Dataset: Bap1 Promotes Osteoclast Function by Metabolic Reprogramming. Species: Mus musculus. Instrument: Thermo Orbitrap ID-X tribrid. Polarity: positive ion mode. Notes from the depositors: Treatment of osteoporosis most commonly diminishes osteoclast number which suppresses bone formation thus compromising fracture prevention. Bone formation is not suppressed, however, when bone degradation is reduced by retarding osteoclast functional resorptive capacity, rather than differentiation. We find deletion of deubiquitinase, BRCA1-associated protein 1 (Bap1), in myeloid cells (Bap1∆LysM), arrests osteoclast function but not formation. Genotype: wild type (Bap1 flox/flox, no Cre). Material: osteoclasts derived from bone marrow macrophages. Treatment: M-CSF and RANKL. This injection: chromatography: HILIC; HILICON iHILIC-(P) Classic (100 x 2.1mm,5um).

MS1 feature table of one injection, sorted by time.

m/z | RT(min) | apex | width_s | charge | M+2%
780.726 | 12.01 | 1.2e4 | 11 | - | -
566.734 | 12.01 | 1.1e4 | 11 | - | -
526.716 | 12.01 | 1.1e4 | 9 | - | -
286.836 | 12.01 | 9.1e3 | 15 | - | -
364.843 | 12.01 | 8.5e3 | 11 | - | -
598.786 | 12.01 | 8.0e3 | 11 | - | -
552.759 | 12.01 | 7.3e3 | 9 | - | -
374.795 | 12.01 | 7.2e3 | 28 | - | -
344.840 | 12.01 | 7.0e3 | 16 | - | -
400.768 | 12.01 | 6.6e3 | 11 | - | -
506.732 | 12.01 | 5.0e3 | 9 | - | -
96.928 | 12.04 | 7.4e4 | 15 | - | -
300.812 | 12.04 | 5.4e4 | 11 | - | -
218.866 | 12.04 | 4.1e4 | 15 | - | -
160.906 | 12.04 | 3.3e4 | 11 | - | -
354.780 | 12.04 | 3.2e4 | 13 | - | -
144.932 | 12.04 | 2.6e4 | 16 | - | -
420.752 | 12.04 | 2.5e4 | 11 | - | -
232.842 | 12.04 | 2.5e4 | 11 | - | -
528.779 | 12.04 | 2.2e4 | 11 | - | -
160.907 | 12.04 | 1.6e4 | 14 | - | -
312.821 | 12.04 | 1.6e4 | 26 | - | -
384.794 | 12.04 | 1.6e4 | 11 | - | -
180.872 | 12.04 | 1.5e4 | 11 | - | -
356.778 | 12.04 | 1.4e4 | 9 | - | -
650.717 | 12.04 | 1.3e4 | 11 | - | -
544.753 | 12.04 | 1.2e4 | 9 | - | -
444.796 | 12.04 | 1.2e4 | 11 | - | -
606.753 | 12.04 | 1.1e4 | 11 | - | -
460.744 | 12.04 | 9.1e3 | 13 | - | -
446.768 | 12.04 | 9.0e3 | 11 | - | -
588.717 | 12.04 | 8.6e3 | 15 | - | -
160.909 | 12.04 | 8.0e3 | 5 | - | -
176.880 | 12.04 | 7.9e3 | 7 | - | -
644.709 | 12.04 | 7.7e3 | 11 | - | -
422.750 | 12.04 | 7.4e3 | 11 | - | -
520.708 | 12.04 | 4.9e3 | 7 | - | -
236.909 | 12.07 | 5.7e4 | 36 | - | -
296.847 | 12.07 | 3.3e4 | 30 | - | -
314.788 | 12.07 | 2.2e4 | 13 | - | -
